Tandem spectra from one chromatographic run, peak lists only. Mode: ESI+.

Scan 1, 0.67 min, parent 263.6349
255.1320 , 7.1
244.1680 , 14.0
227.1125 , 33.7
199.1137 , 6.6
197.1240 , 8.0
171.1140 , 9.6
169.0592 , 7.5
157.1314 , 6.1
141.0632 , 10.7
130.1016 , 6.2
113.0722 , 6.1
110.0713 , 100.0
86.0950 , 38.2
84.0436 , 70.7

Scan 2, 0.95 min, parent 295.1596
295.1625 , 11.5
222.1298 , 12.5
185.1128 , 9.4
177.0986 , 9.6
175.1194 , 15.1
157.0641 , 9.6
156.0642 , 11.8
155.0769 , 12.5
129.0998 , 15.9
121.0848 , 11.3
120.0798 , 100.0
86.0975 , 29.1
86.0584 , 20.2
84.0436 , 12.0

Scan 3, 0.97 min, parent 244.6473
217.1336 , 21.2
198.0951 , 9.2
197.0917 , 100.0
169.0981 , 4.0
147.1131 , 16.8
141.0672 , 11.0
130.0851 , 6.6
129.1024 , 13.7
120.0797 , 18.5
84.0798 , 20.2

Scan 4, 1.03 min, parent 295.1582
255.1501 , 6.6
245.0783 , 7.2
172.1043 , 5.7
166.0847 , 9.1
166.0576 , 6.0
143.0784 , 11.9
136.0747 , 6.0
130.0734 , 5.6
127.0847 , 9.3
120.0805 , 100.0
110.0687 , 15.0
103.0524 , 8.5
86.0989 , 8.2
86.0584 , 27.8

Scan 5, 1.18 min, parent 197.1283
197.1303 , 100.0
185.0217 , 7.1
177.0556 , 7.3
169.1277 , 8.2
166.0904 , 6.8
166.0416 , 6.2
158.0317 , 8.2
152.9178 , 6.2
125.0878 , 7.1
112.1127 , 9.9
103.0539 , 6.5
101.0577 , 7.9
98.0493 , 6.5
86.0945 , 7.9

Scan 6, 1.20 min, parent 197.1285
197.1306 , 100.0
178.0583 , 12.4
169.1404 , 7.9
167.0468 , 13.4
164.9865 , 8.2
154.0725 , 15.8
146.0318 , 8.9
137.0950 , 10.3
126.0381 , 8.9
118.9266 , 8.2
116.0699 , 7.6
113.0774 , 10.7
91.0528 , 7.2
79.0521 , 8.6

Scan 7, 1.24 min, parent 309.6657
289.1102 , 16.4
286.1881 , 18.9
277.1154 , 17.4
205.1159 , 19.4
186.0926 , 18.9
177.1012 , 23.4
171.0750 , 20.4
130.0627 , 22.9
129.1012 , 48.3
127.0917 , 15.9
120.0813 , 100.0
103.0589 , 15.9
86.0448 , 17.9
84.0746 , 17.9

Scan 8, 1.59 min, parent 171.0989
171.0993 , 100.0
150.0140 , 5.6
148.0603 , 2.6
142.1416 , 5.2
138.0444 , 7.6
134.9466 , 3.9
132.0275 , 4.1
130.0014 , 5.2
97.0633 , 6.0
88.9512 , 3.7
88.0132 , 6.7
86.0602 , 4.5
84.9648 , 6.5

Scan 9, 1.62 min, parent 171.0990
171.0996 , 100.0
169.0636 , 11.2
165.0658 , 5.3
161.0393 , 7.3
153.1272 , 6.8
136.0532 , 4.6
132.0035 , 6.2
129.9774 , 6.8
125.9887 , 5.3
125.9623 , 5.1
120.0596 , 8.6
93.0667 , 6.4
84.0792 , 6.6
83.0485 , 4.6

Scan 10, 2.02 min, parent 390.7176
327.1801 , 60.9
270.1516 , 26.5
244.1292 , 89.7
203.0999 , 29.3
187.1095 , 49.3
173.0886 , 46.5
171.0734 , 27.4
159.0793 , 23.3
156.0842 , 24.2
155.0842 , 58.2
150.0681 , 26.0
127.0866 , 100.0
120.0837 , 22.8
86.0620 , 29.8

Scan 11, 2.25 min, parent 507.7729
476.2625 , 15.3
474.2100 , 12.6
399.7177 , 11.4
363.1762 , 16.5
351.1900 , 17.8
342.1833 , 12.1
337.1917 , 13.9
315.1743 , 14.0
314.1715 , 100.0
266.1247 , 11.4
217.1180 , 64.4
191.0818 , 15.9
155.0915 , 12.9
110.0704 , 27.0

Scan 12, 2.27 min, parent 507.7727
476.2625 , 18.9
474.2101 , 14.4
363.1783 , 17.8
351.1920 , 16.3
345.1669 , 11.9
342.1857 , 13.7
337.1935 , 16.8
315.1751 , 19.9
314.1719 , 100.0
266.1241 , 12.9
217.1178 , 58.4
191.0817 , 13.1
155.0922 , 12.2
110.0706 , 25.7

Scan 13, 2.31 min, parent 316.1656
273.1369 , 11.0
272.1357 , 100.0
255.1079 , 9.0
229.1544 , 32.4
227.1134 , 9.7
213.0876 , 11.2
202.0903 , 5.7
200.1501 , 21.7
195.0761 , 6.3
188.0934 , 20.0
183.1247 , 14.6
141.1009 , 6.1
112.0862 , 13.6
104.0523 , 19.3

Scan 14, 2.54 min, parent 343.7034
311.1836 , 11.0
230.1579 , 11.0
229.1552 , 100.0
214.1301 , 37.2
197.1036 , 10.2
186.1353 , 17.1
183.1491 , 6.2
169.1082 , 19.7
156.0948 , 17.9
155.0817 , 8.2
142.0972 , 36.5
127.0862 , 12.1
120.0802 , 9.0
112.0863 , 16.2

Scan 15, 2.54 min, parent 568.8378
468.2463 , 5.4
339.2030 , 6.5
231.1174 , 11.6
230.1139 , 100.0
226.1194 , 20.2
213.0876 , 6.4
198.1235 , 6.6
133.0606 , 3.6
129.1019 , 7.7
115.0857 , 3.4
86.0960 , 4.5

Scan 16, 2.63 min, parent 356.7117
337.1988 , 6.1
240.1451 , 23.5
230.1582 , 10.7
229.1554 , 100.0
199.1799 , 6.0
197.1032 , 7.2
183.1241 , 6.8
169.1036 , 20.4
155.1054 , 34.3
153.1021 , 16.4
152.0815 , 6.1
141.1016 , 7.1
120.0798 , 10.7
86.0961 , 10.3

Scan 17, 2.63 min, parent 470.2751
404.7273 , 6.1
390.7295 , 7.0
376.2260 , 4.5
342.7060 , 6.2
342.2030 , 9.6
320.1626 , 5.6
245.1277 , 8.0
230.1579 , 9.8
229.1551 , 100.0
217.1336 , 10.1
155.0820 , 13.4
127.0866 , 10.7
120.0800 , 8.3
116.0704 , 4.5

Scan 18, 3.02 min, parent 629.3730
611.3664 , 7.5
391.2285 , 6.5
347.2032 , 11.9
303.1805 , 22.0
260.1598 , 6.4
259.1560 , 23.9
241.1492 , 5.8
217.1331 , 7.2
216.1282 , 9.0
215.1285 , 100.0
177.1087 , 8.0
133.0871 , 21.5
125.0971 , 7.8
89.0594 , 14.9

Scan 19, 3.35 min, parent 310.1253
310.1229 , 43.0
293.2125 , 13.9
287.1261 , 9.1
263.1219 , 68.8
218.0948 , 9.7
187.0500 , 7.9
141.0148 , 100.0
132.8873 , 8.8
123.1143 , 55.5
111.0790 , 7.9
99.0829 , 7.9
93.0545 , 10.0
84.0569 , 9.1
81.0685 , 14.2

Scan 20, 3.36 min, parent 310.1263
310.1274 , 72.7
308.1894 , 31.0
299.1446 , 9.0
295.2306 , 12.3
273.1797 , 8.7
265.0750 , 9.3
264.1307 , 23.3
263.1230 , 100.0
219.0852 , 9.7
142.0178 , 8.3
141.0150 , 85.4
123.1155 , 9.0
109.0688 , 9.0
81.0685 , 9.3

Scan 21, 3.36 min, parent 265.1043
265.1053 , 100.0
253.1347 , 7.7
244.0974 , 9.0
230.1574 , 6.8
216.9159 , 5.9
216.0957 , 8.4
200.0174 , 9.0
155.0815 , 6.5
137.0691 , 9.0
136.0878 , 6.8
127.0795 , 9.9
123.0814 , 10.2
84.9551 , 7.1
83.0835 , 9.9

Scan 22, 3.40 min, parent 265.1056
265.1038 , 100.0
243.1407 , 6.5
242.1403 , 21.4
235.1188 , 7.4
233.1289 , 61.6
224.1264 , 74.9
215.1203 , 25.5
206.1165 , 18.1
200.1151 , 17.1
197.1121 , 8.6
185.1311 , 10.4
175.1005 , 8.8
100.9874 , 6.9
95.0856 , 11.4

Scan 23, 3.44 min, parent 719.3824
719.3834 , 100.0
717.3666 , 1.7
716.3887 , 2.0
716.3334 , 1.9
715.8753 , 4.5
594.3189 , 1.2
578.2777 , 1.4
528.2397 , 1.6
247.1129 , 1.7
245.1403 , 1.3
244.1284 , 2.4
215.1272 , 4.0
201.1121 , 1.9
120.0815 , 1.2

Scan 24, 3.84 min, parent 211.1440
211.1454 , 100.0
195.0983 , 3.3
183.1485 , 6.8
183.0024 , 3.5
173.1287 , 3.5
155.1535 , 11.3
153.0718 , 4.0
138.1260 , 7.3
135.1095 , 7.2
123.0871 , 5.0
98.0590 , 6.5
97.9902 , 3.8
87.1025 , 5.0
86.0954 , 8.5

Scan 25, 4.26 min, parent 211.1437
211.1456 , 100.0
209.1254 , 4.8
184.1541 , 4.3
183.9990 , 2.3
155.1497 , 4.1
154.0658 , 4.8
147.1155 , 5.7
138.1307 , 12.8
125.9793 , 3.4
114.0924 , 4.3
99.9864 , 4.6
98.0612 , 8.2
87.0997 , 4.8
86.0959 , 20.3

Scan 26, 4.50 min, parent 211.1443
211.1414 , 100.0
183.1601 , 4.0
168.1409 , 4.4
155.0697 , 5.1
154.0753 , 6.7
148.0753 , 5.4
146.9965 , 5.2
146.0055 , 4.7
138.1329 , 10.8
123.1070 , 4.0
117.0682 , 3.9
114.0936 , 4.6
98.0604 , 4.2
86.0942 , 23.6

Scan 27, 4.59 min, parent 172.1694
172.1707 , 100.0
169.9520 , 11.9
164.0708 , 19.9
149.9400 , 16.4
149.9176 , 6.0
143.9999 , 10.4
132.9333 , 11.9
131.9308 , 8.5
131.0000 , 13.9
112.0990 , 17.9
110.9742 , 12.4
90.9036 , 8.5
83.9806 , 8.0
83.0732 , 8.5

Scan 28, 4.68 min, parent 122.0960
122.0977 , 64.8
105.0685 , 100.0
102.4890 , 14.5

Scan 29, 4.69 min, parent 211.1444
211.1454 , 100.0
195.1729 , 3.5
194.1163 , 9.3
184.1557 , 6.3
183.1500 , 19.2
182.9973 , 3.9
154.0731 , 16.4
114.0898 , 5.1
99.0917 , 4.2
98.0602 , 8.5
86.0957 , 11.3
83.0514 , 4.4
81.0689 , 4.8
77.0409 , 4.4

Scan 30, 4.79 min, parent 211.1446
211.1461 , 100.0
195.1247 , 4.7
190.0224 , 4.9
185.1780 , 8.0
183.1510 , 10.0
172.0824 , 5.7
166.1195 , 5.1
152.0168 , 4.7
138.1221 , 5.5
125.9858 , 7.8
98.0597 , 8.6
96.0725 , 4.9
86.0958 , 9.6
84.9548 , 4.5

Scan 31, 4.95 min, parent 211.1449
211.1459 , 100.0
184.9589 , 9.4
184.1496 , 4.8
183.1520 , 28.8
183.0314 , 6.1
171.0880 , 5.1
168.9923 , 6.1
168.9481 , 8.1
164.9952 , 8.4
164.0828 , 6.9
155.1408 , 2.8
127.0879 , 7.1
98.0620 , 15.5
86.0918 , 6.1

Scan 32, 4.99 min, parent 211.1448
211.1469 , 100.0
187.1181 , 4.4
183.1432 , 4.8
175.1216 , 4.9
157.0798 , 4.6
155.0782 , 4.1
154.0767 , 20.4
141.1514 , 5.3
138.1309 , 4.8
135.0261 , 4.9
128.9838 , 4.1
128.0903 , 4.6
125.0037 , 5.1
86.0924 , 9.7

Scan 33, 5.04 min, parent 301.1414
301.1443 , 100.0
286.0617 , 16.5
281.0534 , 9.0
274.0554 , 9.0
249.0818 , 7.5
244.8776 , 9.4
238.8837 , 10.5
230.8694 , 10.2
219.8683 , 7.1
173.0134 , 8.6
157.0081 , 7.5
130.0687 , 7.5
111.0609 , 9.4
84.0425 , 14.3

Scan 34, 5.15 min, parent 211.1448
211.1478 , 100.0
194.1125 , 6.5
191.0011 , 6.3
181.0341 , 10.6
168.1361 , 5.2
155.0849 , 7.9
154.0678 , 4.9
140.1384 , 6.5
136.0394 , 6.5
110.0634 , 6.0
98.0571 , 7.6
87.0986 , 18.8
86.0936 , 6.3
83.0856 , 6.0

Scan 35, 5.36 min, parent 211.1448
211.1460 , 100.0
203.0510 , 5.8
196.1261 , 8.2
177.0584 , 5.8
167.1192 , 9.6
155.0734 , 5.6
154.0722 , 6.4
149.0094 , 5.0
140.1413 , 15.5
138.1172 , 9.1
98.0580 , 13.7
86.0954 , 33.0

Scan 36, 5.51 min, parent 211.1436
211.1464 , 100.0
183.1535 , 12.4
173.0247 , 7.5
155.1491 , 5.8
155.0712 , 4.4
154.0743 , 12.2
153.1307 , 7.7
143.0878 , 6.6
140.1398 , 6.4
133.0698 , 8.3
98.0607 , 5.8
87.0622 , 6.9
86.0970 , 16.8
84.9575 , 12.2

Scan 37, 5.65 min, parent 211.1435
211.1463 , 100.0
183.1438 , 13.3
168.1185 , 12.8
168.0903 , 6.9
167.0660 , 10.6
154.0761 , 19.3
149.9439 , 8.7
140.1380 , 6.4
117.9955 , 6.0
114.0913 , 20.6
97.9844 , 13.3
87.0992 , 8.7
86.0948 , 44.0

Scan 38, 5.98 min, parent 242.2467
242.2486 , 100.0
201.1360 , 12.6
197.1630 , 10.6
184.0710 , 11.1
156.8936 , 8.2
156.0424 , 9.2
132.0560 , 14.0
121.1007 , 14.0
85.1010 , 24.6
84.0801 , 13.0

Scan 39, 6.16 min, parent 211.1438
211.1457 , 100.0
170.9144 , 4.7
170.0128 , 5.6
152.0399 , 4.9
86.0943 , 16.7
83.0855 , 6.1

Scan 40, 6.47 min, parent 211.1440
211.1454 , 100.0
209.1368 , 5.6
188.9668 , 7.4
183.1475 , 7.7
154.0634 , 8.1
151.0867 , 6.2
125.9920 , 6.5
99.0945 , 6.8
98.0583 , 17.3
94.0632 , 8.7
90.9789 , 7.4
86.0959 , 18.3

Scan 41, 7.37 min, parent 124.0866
124.0862 , 100.0
83.0592 , 6.3

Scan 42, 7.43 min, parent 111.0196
109.0165 , 8.4
107.0143 , 22.5
106.0151 , 5.3
100.0121 , 16.7
97.9962 , 5.7
97.0804 , 3.5
97.0095 , 100.0
94.0631 , 6.2
93.9987 , 9.9
89.0044 , 19.2
88.0045 , 98.7
84.9937 , 5.3
79.9954 , 7.3
78.9983 , 14.8

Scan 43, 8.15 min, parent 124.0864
124.0867 , 100.0
107.0625 , 1.8

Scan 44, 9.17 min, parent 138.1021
138.1006 , 100.0
121.0734 , 9.0
110.0595 , 13.7
105.0432 , 10.4
79.0215 , 9.4

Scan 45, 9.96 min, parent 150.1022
150.0999 , 100.0
134.0741 , 16.5
133.0776 , 6.8
125.0745 , 21.6
123.0927 , 12.7
120.0826 , 7.2
116.9735 , 10.6
110.0866 , 19.9
80.9525 , 13.6
79.0558 , 11.4

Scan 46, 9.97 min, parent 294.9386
293.1815 , 8.2
278.2515 , 13.1
226.9513 , 23.0
208.9819 , 8.2
166.1612 , 6.5
159.9681 , 7.2
158.9638 , 34.7
158.9394 , 7.2
141.1614 , 10.0
137.1147 , 8.9
112.1202 , 7.2
97.1006 , 8.6
90.9752 , 100.0
90.9532 , 12.7

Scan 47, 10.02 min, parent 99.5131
98.0089 , 16.7
97.0104 , 100.0
96.9248 , 4.7
96.0103 , 14.4
89.0003 , 9.1
88.0053 , 55.9
87.0049 , 21.8
84.0458 , 4.4
83.9972 , 7.6
83.0470 , 6.1
83.0013 , 4.7
79.0154 , 5.4
78.9997 , 15.6
77.9998 , 7.6

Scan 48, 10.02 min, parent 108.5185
106.0168 , 4.5
99.9475 , 3.0
98.9951 , 4.7
97.0045 , 4.7
96.0102 , 18.4
95.0113 , 4.7
88.0051 , 13.1
87.0054 , 100.0
86.0072 , 9.8
82.9962 , 7.8
79.0000 , 4.0
78.0011 , 19.7
77.0017 , 4.0

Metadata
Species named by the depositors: Homo sapiens
MS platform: maXis
Study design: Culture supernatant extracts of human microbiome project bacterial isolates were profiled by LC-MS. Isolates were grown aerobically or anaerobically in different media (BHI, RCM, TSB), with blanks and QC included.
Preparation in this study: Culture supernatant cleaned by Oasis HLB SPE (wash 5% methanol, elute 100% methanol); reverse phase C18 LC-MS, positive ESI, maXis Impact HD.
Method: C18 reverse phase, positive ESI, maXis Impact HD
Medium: brain heart infusion broth
Extract: SPE, 100% methanol elution
Setting: anaerobic
Material: culture supernatant
Strain: Gardnerella vaginalis JCP7275
Dataset: HMP cultures full set
Tags: bacteria, cultures, gut
Accession: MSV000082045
